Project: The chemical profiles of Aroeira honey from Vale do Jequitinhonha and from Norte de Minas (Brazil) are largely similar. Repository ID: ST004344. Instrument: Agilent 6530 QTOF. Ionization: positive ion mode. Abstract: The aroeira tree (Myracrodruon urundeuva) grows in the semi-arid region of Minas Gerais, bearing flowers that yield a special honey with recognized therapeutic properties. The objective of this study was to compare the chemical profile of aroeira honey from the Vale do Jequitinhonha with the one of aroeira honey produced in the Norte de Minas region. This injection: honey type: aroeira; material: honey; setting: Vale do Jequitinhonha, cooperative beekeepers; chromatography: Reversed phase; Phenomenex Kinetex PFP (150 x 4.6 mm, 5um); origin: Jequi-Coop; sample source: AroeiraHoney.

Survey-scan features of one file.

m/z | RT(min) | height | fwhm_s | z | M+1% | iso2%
385.075 | 11.41 | 3.2e3 | 5 | - | - | -
375.069 | 11.41 | 3.0e3 | 5 | - | - | -
160.986 | 11.41 | 2.8e3 | 5 | - | - | -
255.114 | 11.41 | 2.8e3 | 4 | - | - | -
217.030 | 11.41 | 2.7e3 | 3 | - | - | -
367.137 | 11.41 | 2.5e3 | 7 | - | - | -
190.996 | 11.41 | 2.4e3 | 4 | - | - | -
521.163 | 11.41 | 2.4e3 | 4 | - | - | -
423.074 | 11.41 | 2.4e3 | 3 | - | - | -
163.001 | 11.41 | 2.4e3 | 7 | - | - | -
237.034 | 11.41 | 2.2e3 | 6 | - | - | -
236.041 | 11.41 | 2.2e3 | 4 | - | - | -
194.990 | 11.41 | 1.9e3 | 3 | - | - | -
303.139 | 11.41 | 1.8e3 | 18 | - | - | -
263.011 | 11.41 | 1.7e3 | 4 | - | - | -
399.075 | 11.41 | 1.7e3 | 4 | - | - | -
161.023 | 11.41 | 1.7e3 | 3 | - | - | -
211.058 | 11.41 | 1.6e3 | 6 | - | - | -
147.978 | 11.41 | 1.6e3 | 6 | - | - | -
180.989 | 11.41 | 1.6e3 | 4 | - | - | -
403.188 | 11.41 | 1.5e3 | 6 | - | - | -
273.001 | 11.41 | 1.5e3 | 5 | - | - | -
398.113 | 11.41 | 1.5e3 | 4 | - | - | -
451.017 | 11.41 | 1.5e3 | 4 | - | - | -
353.082 | 11.41 | 1.5e3 | 5 | - | - | -
409.154 | 11.41 | 1.5e3 | 4 | - | - | -
167.029 | 11.41 | 1.3e3 | 10 | - | - | -
324.971 | 11.41 | 1.3e3 | 4 | - | - | -
256.961 | 11.41 | 1.2e3 | 4 | - | - | -
167.064 | 11.41 | 1.2e3 | 7 | - | - | -
433.109 | 11.41 | 1.2e3 | 3 | - | - | -
299.098 | 11.41 | 1.1e3 | 5 | - | - | -
209.108 | 11.41 | 1.1e3 | 6 | - | - | -
186.038 | 11.41 | 2.4e3 | 3 | - | - | -
575.087 | 11.41 | 2.2e3 | 4 | - | - | -
309.120 | 11.41 | 2.1e3 | 6 | - | - | -
483.168 | 11.41 | 2.0e3 | 7 | - | - | -
243.055 | 11.41 | 1.9e3 | 5 | - | - | -
455.031 | 11.41 | 1.8e3 | 5 | - | - | -
408.151 | 11.41 | 1.7e3 | 4 | - | - | -
455.101 | 11.41 | 1.6e3 | 2 | - | - | -
127.974 | 11.41 | 1.6e3 | 3 | - | - | -
222.016 | 11.41 | 1.4e3 | 3 | - | - | -
348.082 | 11.41 | 1.4e3 | 10 | - | - | -
295.108 | 11.41 | 1.4e3 | 5 | - | - | -
349.149 | 11.41 | 1.3e3 | 8 | - | - | -
441.293 | 11.41 | 1.3e3 | 12 | - | - | -
353.297 | 11.41 | 1.3e3 | 31 | - | - | -
389.169 | 11.41 | 1.2e3 | 5 | - | - | -
313.170 | 11.41 | 1.2e3 | 5 | - | - | -
195.998 | 11.41 | 1.1e3 | 3 | - | - | -
307.052 | 11.41 | 1.1e3 | 4 | - | - | -
254.108 | 11.42 | 3.8e3 | 5 | - | - | -
264.049 | 11.42 | 3.5e3 | 6 | - | - | -
267.105 | 11.42 | 2.4e3 | 3 | - | - | -
262.972 | 11.42 | 2.4e3 | 6 | - | - | -
315.152 | 11.42 | 2.2e3 | 24 | - | - | -
369.059 | 11.42 | 2.1e3 | 10 | - | - | -
332.133 | 11.42 | 2.1e3 | 15 | - | - | -
106.036 | 11.42 | 1.5e3 | 5 | - | - | -
136.070 | 11.42 | 1.5e3 | 10 | - | - | -
361.137 | 11.42 | 1.4e3 | 7 | - | - | -
352.096 | 11.42 | 1.4e3 | 20 | - | - | -
293.122 | 11.42 | 1.3e3 | 6 | - | - | -
250.069 | 11.42 | 1.3e3 | 2 | - | - | -
484.163 | 11.42 | 1.2e3 | 3 | - | - | -
377.175 | 11.42 | 1.2e3 | 15 | - | - | -
193.043 | 11.42 | 1.2e3 | 5 | - | - | -
368.062 | 11.42 | 1.2e3 | 12 | - | - | -
235.092 | 11.43 | 3.1e3 | 6 | - | - | -
393.148 | 11.43 | 3.1e3 | 4 | - | - | -
109.062 | 11.43 | 1.9e3 | 12 | - | - | -
240.987 | 11.43 | 1.5e3 | 4 | - | - | -
245.072 | 11.43 | 1.4e3 | 7 | - | - | -
249.104 | 11.43 | 1.3e3 | 6 | - | - | -
174.086 | 11.44 | 1.6e3 | 7 | - | - | -
401.155 | 11.44 | 1.5e3 | 4 | - | - | -
488.265 | 11.44 | 1.2e3 | 5 | - | - | -
350.065 | 11.45 | 2.8e3 | 3 | - | - | -
204.001 | 11.45 | 1.7e3 | 3 | - | - | -
214.029 | 11.45 | 1.7e3 | 6 | - | - | -
317.115 | 11.45 | 1.3e3 | 7 | - | - | -
263.082 | 11.45 | 1.3e3 | 5 | - | - | -
496.203 | 11.45 | 1.2e3 | 6 | - | - | -
337.111 | 11.45 | 1.1e3 | 7 | - | - | -
263.085 | 11.46 | 1.5e3 | 7 | - | - | -
211.126 | 11.46 | 1.5e3 | 5 | - | - | -
165.050 | 11.46 | 1.4e3 | 21 | - | - | -
198.120 | 11.46 | 1.3e3 | 15 | - | - | -
403.183 | 11.46 | 1.1e3 | 3 | - | - | -
230.007 | 11.47 | 3.9e3 | 5 | - | - | -
150.123 | 11.47 | 1.6e3 | 18 | - | - | -
211.123 | 11.47 | 1.5e3 | 6 | - | - | -
144.038 | 11.47 | 5.1e3 | 4 | - | - | -
109.068 | 11.47 | 1.7e3 | 13 | - | - | -
376.127 | 11.47 | 1.6e3 | 4 | - | - | -
170.992 | 11.48 | 1.2e3 | 10 | - | - | -
172.034 | 11.50 | 1.9e3 | 9 | - | - | -
407.191 | 11.50 | 1.8e3 | 4 | - | - | -
395.198 | 11.50 | 1.8e3 | 6 | - | - | -
279.151 | 11.50 | 1.4e3 | 29 | - | - | -
145.046 | 11.50 | 1.3e3 | 5 | - | - | -
283.138 | 11.51 | 3.0e3 | 5 | - | - | -
270.081 | 11.51 | 2.2e3 | 6 | - | - | -
373.177 | 11.51 | 2.1e3 | 5 | - | - | -
348.079 | 11.51 | 1.6e3 | 7 | - | - | -
512.248 | 11.51 | 1.6e3 | 4 | - | - | -
374.146 | 11.51 | 1.3e3 | 5 | - | - | -
245.080 | 11.51 | 1.1e3 | 5 | - | - | -
244.937 | 11.52 | 2.0e3 | 55 | - | - | -
317.119 | 11.52 | 1.4e3 | 7 | - | - | -
217.101 | 11.52 | 1.3e3 | 9 | - | - | -
310.102 | 11.52 | 2.6e3 | 6 | - | - | -
163.069 | 11.52 | 2.0e3 | 9 | - | - | -
111.086 | 11.52 | 1.8e3 | 5 | - | - | -
309.117 | 11.52 | 1.7e3 | 6 | - | - | -
227.122 | 11.52 | 1.5e3 | 4 | - | - | -
355.166 | 11.53 | 3.4e3 | 5 | - | - | -
112.950 | 11.53 | 1.6e3 | 20 | - | - | -
195.097 | 11.53 | 1.5e3 | 4 | - | - | -
149.090 | 11.53 | 1.4e3 | 5 | - | - | -
392.181 | 11.53 | 1.3e3 | 4 | - | - | -
397.138 | 11.53 | 1.2e3 | 4 | - | - | -
331.101 | 11.54 | 3.7e3 | 4 | - | - | -
384.199 | 11.54 | 3.4e3 | 5 | 2 | 40 | -
235.088 | 11.54 | 2.3e3 | 7 | - | - | -
377.145 | 11.54 | 1.8e3 | 5 | - | - | -
239.117 | 11.54 | 1.2e3 | 4 | - | - | -
391.279 | 11.54 | 1.2e3 | 4 | - | - | -
410.170 | 11.54 | 1.2e3 | 7 | - | - | -
397.130 | 11.54 | 1.2e3 | 8 | - | - | -
339.129 | 11.54 | 1.1e3 | 8 | - | - | -
270.114 | 11.54 | 1.1e3 | 4 | - | - | -
171.143 | 11.55 | 2.8e3 | 5 | - | - | -
172.070 | 11.55 | 1.4e3 | 7 | - | - | -
132.075 | 11.55 | 1.4e3 | 6 | - | - | -
288.145 | 11.55 | 1.3e3 | 4 | - | - | -
352.089 | 11.55 | 1.1e3 | 4 | - | - | -
178.081 | 11.55 | 1.1e3 | 3 | - | - | -
193.066 | 11.56 | 4.5e3 | 6 | - | - | -
336.114 | 11.56 | 3.5e3 | 4 | - | - | -
102.123 | 11.56 | 2.1e3 | 31 | - | - | -
297.124 | 11.56 | 1.9e3 | 6 | - | - | -
389.195 | 11.56 | 1.8e3 | 4 | - | - | -
419.149 | 11.56 | 1.5e3 | 6 | - | - | -
337.118 | 11.56 | 1.5e3 | 4 | - | - | -
165.051 | 11.56 | 1.3e3 | 11 | - | - | -
477.157 | 11.56 | 1.3e3 | 4 | - | - | -
411.164 | 11.56 | 1.2e3 | 7 | - | - | -
240.132 | 11.56 | 1.2e3 | 4 | - | - | -
207.133 | 11.56 | 1.2e3 | 5 | - | - | -
441.172 | 11.56 | 1.2e3 | 3 | - | - | -
159.080 | 11.56 | 1.1e3 | 4 | - | - | -
353.088 | 11.56 | 1.1e3 | 8 | - | - | -
421.166 | 11.57 | 5.0e3 | 3 | 1 | 33 | 36
107.080 | 11.57 | 5.0e3 | 6 | - | - | -
603.264 | 11.57 | 4.5e3 | 4 | - | - | -
407.119 | 11.57 | 2.3e3 | 7 | - | - | -
153.017 | 11.57 | 2.2e3 | 7 | - | - | -
481.107 | 11.57 | 1.8e3 | 5 | - | - | -
409.166 | 11.57 | 1.8e3 | 5 | - | - | -
453.110 | 11.57 | 1.7e3 | 5 | - | - | -
505.203 | 11.57 | 1.6e3 | 6 | - | - | -
389.106 | 11.57 | 1.6e3 | 5 | - | - | -
295.108 | 11.57 | 1.4e3 | 12 | - | - | -
282.108 | 11.57 | 1.4e3 | 5 | - | - | -
231.047 | 11.57 | 1.3e3 | 7 | - | - | -
195.062 | 11.57 | 1.3e3 | 8 | - | - | -
432.141 | 11.57 | 1.2e3 | 4 | - | - | -
253.136 | 11.57 | 1.1e3 | 10 | - | - | -
311.006 | 11.57 | 1.1e3 | 8 | - | - | -
625.245 | 11.58 | 4.3e3 | 3 | 1 | 37 | -
249.036 | 11.58 | 4.1e3 | 7 | - | - | -
255.053 | 11.58 | 4.1e3 | 5 | - | - | -
185.112 | 11.58 | 2.9e3 | 5 | - | - | -
213.072 | 11.58 | 2.2e3 | 4 | - | - | -
135.075 | 11.58 | 2.1e3 | 9 | - | - | -
153.085 | 11.58 | 2.1e3 | 6 | - | - | -
157.116 | 11.58 | 2.0e3 | 5 | - | - | -
309.080 | 11.58 | 1.9e3 | 3 | - | - | -
245.027 | 11.58 | 1.7e3 | 5 | - | - | -
293.123 | 11.58 | 1.6e3 | 6 | - | - | -
647.227 | 11.58 | 1.5e3 | 3 | - | - | -
433.133 | 11.58 | 1.2e3 | 3 | - | - | -
286.097 | 11.58 | 1.1e3 | 3 | - | - | -
252.100 | 11.58 | 2.2e3 | 8 | - | - | -
609.254 | 11.58 | 2.0e3 | 4 | 1 | 52 | 54
171.094 | 11.58 | 2.0e3 | 3 | - | - | -
459.124 | 11.58 | 2.0e3 | 3 | - | - | -
325.031 | 11.58 | 1.8e3 | 6 | - | - | -
234.078 | 11.58 | 1.6e3 | 6 | - | - | -
251.120 | 11.58 | 1.3e3 | 9 | - | - | -
137.959 | 11.58 | 1.2e3 | 13 | - | - | -
194.068 | 11.58 | 1.2e3 | 4 | - | - | -
317.114 | 11.58 | 1.1e3 | 8 | - | - | -
257.128 | 11.59 | 3.2e3 | 9 | - | - | -
252.105 | 11.59 | 1.8e3 | 5 | - | - | -
515.151 | 11.59 | 1.4e3 | 10 | - | - | -
311.101 | 11.59 | 1.1e3 | 15 | - | - | -
229.134 | 11.60 | 2.4e3 | 5 | - | - | -
